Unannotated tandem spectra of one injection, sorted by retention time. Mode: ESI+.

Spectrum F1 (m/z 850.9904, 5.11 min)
#	m/z (Th)	Relative
1	70.066	1165
2	86.098	1428
3	120.080	1510
4	136.075	934
5	169.134	5829
6	183.148	2778
7	197.130	2158
8	211.145	3349
9	231.169	4990
10	244.130	1128
11	292.128	884
12	310.137	902
13	310.213	1115
14	324.227	1931
15	338.135	5546
16	339.135	1115
17	341.184	1455
18	367.235	1273
19	404.724	875
20	409.210	5849
21	410.210	1622
22	437.204	9999
23	438.207	2905
24	441.306	4904
25	442.308	1165
26	510.806	915
27	550.287	3974
28	551.290	1124
29	607.314	1899
30	616.842	1038
31	630.842	1052
32	631.341	1183
33	679.872	1038
34	711.393	1197
35	735.907	807
36	792.956	898

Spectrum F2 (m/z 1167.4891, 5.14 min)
#	m/z (Th)	Relative
1	86.098	3571
2	120.081	9999
3	136.075	6533
4	169.133	5864
5	183.150	3134
6	197.129	3371
7	211.145	2915
8	226.119	2820
9	231.172	6181
10	258.107	3457
11	278.150	4118
12	292.130	3850
13	296.161	3962
14	310.212	2983
15	324.228	2734
16	367.236	2878
17	395.227	4650
18	421.174	3584
19	441.309	5937
20	526.270	5336
21	615.871	3801
22	673.338	4580
23	730.953	6825
24	731.455	7543
25	731.956	3459
26	798.910	3708
27	799.408	3220
28	852.919	3271
29	853.424	3078
30	1094.680	4763
31	1095.674	2939
32	1135.077	3247
33	1135.579	3684
34	1136.081	2766
35	1151.696	7397
36	1152.699	6699

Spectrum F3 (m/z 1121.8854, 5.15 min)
#	m/z (Th)	Relative
1	86.099	3513
2	120.081	8315
3	136.076	7948
4	169.133	8490
5	183.150	3376
6	185.165	5981
7	197.129	8578
8	211.144	5156
9	213.160	6821
10	231.170	7299
11	258.108	4763
12	292.129	6078
13	310.214	9999
14	354.215	3772
15	421.173	5893
16	441.308	9189
17	524.319	3584
18	615.872	4563
19	730.953	9272
20	731.455	8896
21	731.955	4213
22	743.749	4272
23	744.077	5405
24	744.413	4067
25	793.437	3491
26	830.460	3735
27	830.798	4431
28	831.132	3691
29	868.492	3559
30	868.826	3979
31	1008.548	6342
32	1008.882	4521
33	1009.213	3425
34	1094.672	5263
35	1095.678	4074
36	1115.613	4343

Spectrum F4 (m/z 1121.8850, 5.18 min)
#	m/z (Th)	Relative
1	86.098	3342
2	120.082	8085
3	136.076	7538
4	169.133	9999
5	183.150	2800
6	185.166	5732
7	197.128	9442
8	211.144	3857
9	213.160	4790
10	226.117	3403
11	231.172	6664
12	258.107	4367
13	292.128	5888
14	310.213	8998
15	354.212	3149
16	421.171	6933
17	441.306	6630
18	442.308	2898
19	615.872	3696
20	616.372	2971
21	673.023	3103
22	673.360	3559
23	730.952	6318
24	731.456	6889
25	731.959	3642
26	743.745	4240
27	744.081	5385
28	830.793	3720
29	868.495	3032
30	1008.208	2800
31	1008.552	3049
32	1008.885	3742
33	1009.546	2959
34	1094.672	5639
35	1095.684	3088
36	1115.116	2888

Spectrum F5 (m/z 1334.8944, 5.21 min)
#	m/z (Th)	Relative
1	120.081	1739
2	136.077	1600
3	169.133	2296
4	197.128	2195
5	211.144	1782
6	231.170	2873
7	292.129	1521
8	354.215	1722
9	355.235	1542
10	395.233	2296
11	410.205	1579
12	441.306	3647
13	526.267	2241
14	615.874	1521
15	616.374	1507
16	629.812	1492
17	638.331	1837
18	673.333	2827
19	693.840	6572
20	694.341	4284
21	694.846	1629
22	730.954	5537
23	731.455	3618
24	731.958	2693
25	798.908	9999
26	799.412	8080
27	799.911	4274
28	800.417	1626
29	1094.677	2759
30	1095.687	1516
31	1135.077	2190
32	1135.578	2329
33	1136.076	1583
34	1151.692	4819
35	1152.704	3193
36	1153.702	1667

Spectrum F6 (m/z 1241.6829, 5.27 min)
#	m/z (Th)	Relative
1	169.134	3698
2	211.145	3466
3	231.172	4480
4	233.128	3242
5	441.306	9999
6	613.806	3730
7	649.323	7006
8	649.826	3549
9	722.857	4004
10	723.361	3379
11	730.952	8451
12	731.456	7392
13	734.376	7216
14	734.874	4331
15	742.448	3215
16	779.398	4519
17	779.902	3298
18	807.908	8246
19	808.409	5932
20	808.912	3493
21	864.451	7118
22	864.951	7187
23	865.452	4763
24	898.550	3928
25	920.992	6308
26	921.497	7909
27	921.996	3459
28	1046.527	3105
29	1094.671	5385
30	1131.075	7319
31	1131.576	9975
32	1132.079	5834
33	1132.580	3442
34	1151.694	9618
35	1152.701	7260
36	1241.682	6083

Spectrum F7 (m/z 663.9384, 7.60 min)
#	m/z (Th)	Relative
1	85.103	795
2	89.062	4189
3	102.069	1470
4	117.093	1450
5	124.079	1188
6	133.086	9999
7	144.077	2929
8	146.098	936
9	155.098	2064
10	166.093	2296
11	177.110	5590
12	184.072	2759
13	188.102	1188
14	213.222	1097
15	221.133	1410
16	232.129	1249
17	283.175	765
18	289.164	785
19	331.175	1027
20	333.191	1299
21	377.216	1661
22	399.272	926
23	421.244	765

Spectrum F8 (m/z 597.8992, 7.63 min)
#	m/z (Th)	Relative
1	85.102	1056
2	89.062	4194
3	117.089	1301
4	124.081	1936
5	133.086	9999
6	134.088	912
7	144.078	2391
8	155.101	1279
9	166.089	2180
10	177.113	5327
11	221.139	1669
12	257.246	1479
13	289.165	1390
14	333.190	2646
15	377.214	1913
16	419.227	1068
17	595.379	1079

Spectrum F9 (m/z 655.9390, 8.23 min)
#	m/z (Th)	Relative
1	85.104	6381
2	133.086	6933
3	144.075	5092
4	166.090	9999
5	177.112	6869
6	221.136	4907

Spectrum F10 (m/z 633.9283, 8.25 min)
#	m/z (Th)	Relative
1	89.061	5800
2	133.087	9198
3	144.074	9320
4	177.113	9999
5	333.188	7470
6	377.209	5556

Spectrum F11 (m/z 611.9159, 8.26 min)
#	m/z (Th)	Relative
1	133.086	9999
2	177.112	9765
3	188.107	6977
4	210.116	5522
5	333.187	9066
6	377.214	7441

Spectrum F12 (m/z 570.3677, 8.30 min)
#	m/z (Th)	Relative
1	133.088	543
2	144.079	717
3	377.218	482
4	570.368	9999

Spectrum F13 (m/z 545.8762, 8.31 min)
#	m/z (Th)	Relative
1	89.064	7903
2	133.087	9837
3	144.076	6692
4	177.112	7578
5	333.198	9999
6	365.111	6126

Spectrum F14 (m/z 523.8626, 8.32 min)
#	m/z (Th)	Relative
1	89.066	9364
2	133.085	9999
3	144.076	9999
4	177.110	7299
5	333.185	7538

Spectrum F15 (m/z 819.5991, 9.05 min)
#	m/z (Th)	Relative
1	184.074	2171
2	365.106	227
3	421.294	9999
4	422.298	2932
5	423.301	521

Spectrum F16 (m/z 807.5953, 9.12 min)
#	m/z (Th)	Relative
1	184.075	773
2	365.109	441
3	409.294	7382
4	410.298	1400
5	421.292	9999
6	422.296	1938
7	423.323	410
8	751.526	404

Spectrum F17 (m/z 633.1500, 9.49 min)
#	m/z (Th)	Relative
1	167.053	247
2	223.065	913
3	224.062	517
4	225.045	973
5	226.043	368
6	266.994	247
7	281.047	387
8	285.007	618
9	286.009	418
10	287.005	695
11	299.061	910
12	300.062	637
13	301.059	786
14	305.015	304
15	355.070	983
16	356.072	980
17	357.068	1398
18	358.065	434
19	359.029	441
20	359.067	292
21	361.026	422
22	362.027	285
23	365.129	263
24	373.102	336
25	431.088	285
26	633.150	9999

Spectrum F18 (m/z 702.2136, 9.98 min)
#	m/z (Th)	Relative
1	73.050	754
2	149.043	921
3	167.055	648
4	207.034	848
5	223.064	3525
6	224.065	1301
7	225.044	2863
8	226.043	1001
9	266.998	975
10	281.053	1649
11	282.051	694
12	285.010	4253
13	286.010	1728
14	287.006	701
15	297.083	1388
16	299.062	4807
17	300.056	2090
18	301.056	768
19	341.016	1568
20	355.070	9999
21	356.068	3891
22	357.067	1789
23	358.055	641
24	359.030	5761
25	360.033	1555
26	361.025	2090
27	365.105	1815
28	371.103	2336
29	372.101	1268
30	373.081	801
31	429.093	2683
32	430.096	514
33	431.094	748
34	445.120	1102

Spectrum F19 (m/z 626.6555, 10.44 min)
#	m/z (Th)	Relative
1	190.902	587
2	393.962	575
3	394.966	518
4	415.969	701
5	416.971	594
6	475.983	543
7	476.998	738
8	478.991	1149
9	479.993	499
10	541.011	1982
11	542.018	663
12	559.026	1042
13	622.025	814
14	623.028	9999
15	624.034	6464
16	625.040	663

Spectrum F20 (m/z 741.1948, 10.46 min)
#	m/z (Th)	Relative
1	147.066	1282
2	149.044	4209
3	150.042	671
4	167.056	2583
5	168.058	515
6	221.083	691
7	225.044	4216
8	227.039	678
9	239.094	2251
10	240.099	1058
11	241.095	542
12	281.051	2413
13	283.030	515
14	285.014	1152
15	299.063	9999
16	300.061	2129
17	301.063	1492
18	341.019	2291
19	343.016	590
20	344.977	1505
21	345.977	739
22	346.975	563
23	355.072	997
24	356.070	807
25	359.028	6225
26	360.027	1837
27	361.029	1152
28	415.040	2602
29	416.037	922
30	417.028	1343
31	418.992	583
32	429.094	936
33	503.110	949

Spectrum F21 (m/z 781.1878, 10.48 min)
#	m/z (Th)	Relative
1	281.054	435
2	285.016	853
3	286.011	457
4	299.064	1059
5	300.067	479
6	355.068	1087
7	356.071	1700
8	357.069	2018
9	358.075	630
10	359.024	708
11	360.042	535
12	361.026	568
13	781.189	9999

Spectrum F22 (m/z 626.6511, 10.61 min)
#	m/z (Th)	Relative
1	331.959	635
2	353.959	392
3	365.108	635
4	393.977	476
5	414.983	344
6	416.969	362
7	456.986	335
8	475.986	344
9	476.995	714
10	477.985	807
11	478.995	648
12	541.010	1150
13	542.005	662
14	559.018	525
15	622.030	688
16	623.033	9999
17	624.033	5786

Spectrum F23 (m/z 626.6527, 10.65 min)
#	m/z (Th)	Relative
1	351.958	330
2	365.111	482
3	394.964	330
4	415.969	430
5	477.989	543
6	478.988	344
7	541.011	1483
8	542.017	657
9	559.023	370
10	623.033	9999
11	624.034	7240
12	625.043	839

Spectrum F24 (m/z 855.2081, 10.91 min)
#	m/z (Th)	Relative
1	73.048	295
2	167.057	331
3	223.064	1128
4	224.066	452
5	225.056	356
6	285.009	851
7	286.010	684
8	287.000	381
9	299.060	1128
10	300.059	808
11	301.061	580
12	355.068	2303
13	356.068	1900
14	357.066	1463
15	358.066	449
16	359.025	897
17	360.028	815
18	361.029	691
19	365.106	698
20	371.101	997
21	373.101	837
22	429.089	748
23	430.088	384
24	431.081	331
25	855.207	9999

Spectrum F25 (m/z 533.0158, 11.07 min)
#	m/z (Th)	Relative
1	190.904	561
2	282.279	1454
3	365.106	9999
4	366.109	1329
5	381.801	914
6	531.465	554

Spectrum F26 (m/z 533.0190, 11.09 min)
#	m/z (Th)	Relative
1	282.276	799
2	336.801	657
3	365.107	9999
4	366.108	2098
5	367.108	893
6	381.797	521
7	426.796	670
8	531.487	1321

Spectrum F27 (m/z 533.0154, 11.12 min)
#	m/z (Th)	Relative
1	203.051	336
2	282.279	593
3	318.790	302
4	365.105	6474
5	366.108	1305
6	367.107	306
7	381.802	477
8	426.802	366
9	531.485	9999

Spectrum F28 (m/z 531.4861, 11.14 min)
#	m/z (Th)	Relative
1	190.899	485
2	365.106	6367
3	366.103	761
4	531.487	9999

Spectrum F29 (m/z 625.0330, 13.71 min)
#	m/z (Th)	Relative
1	393.969	240
2	455.987	229
3	475.993	263
4	477.989	458
5	540.006	1167
6	558.016	381
7	622.029	9999
8	623.032	1722

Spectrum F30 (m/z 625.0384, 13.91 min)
#	m/z (Th)	Relative
1	393.970	252
2	455.987	204
3	475.993	212
4	477.989	431
5	540.006	1104
6	558.017	400
7	622.029	9999
8	623.032	1776

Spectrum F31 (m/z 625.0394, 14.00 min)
#	m/z (Th)	Relative
1	393.970	230
2	455.988	227
3	475.993	279
4	477.988	471
5	540.006	1099
6	558.016	395
7	622.029	9999
8	623.032	1756

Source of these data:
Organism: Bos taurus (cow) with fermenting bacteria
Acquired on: maXis
Study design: Metabolite profiling of commercial and homemade yogurts, milk with yogurt culture, and organic milk from a food metabolomics class project. Samples differ by product type and brand, with a few runs of solvent blanks and standards.
Extract: ethanol-water (19:1)
Brand: homemade (Horizon milk + Voskos yogurt)
Material: milk with yogurt culture
Method: C18 reverse phase, positive ESI, maXis Impact
Study: Sytem wide MS class 2018 Food group 4 milk yogurt
Tags: yogurt, milk, food, GFOP
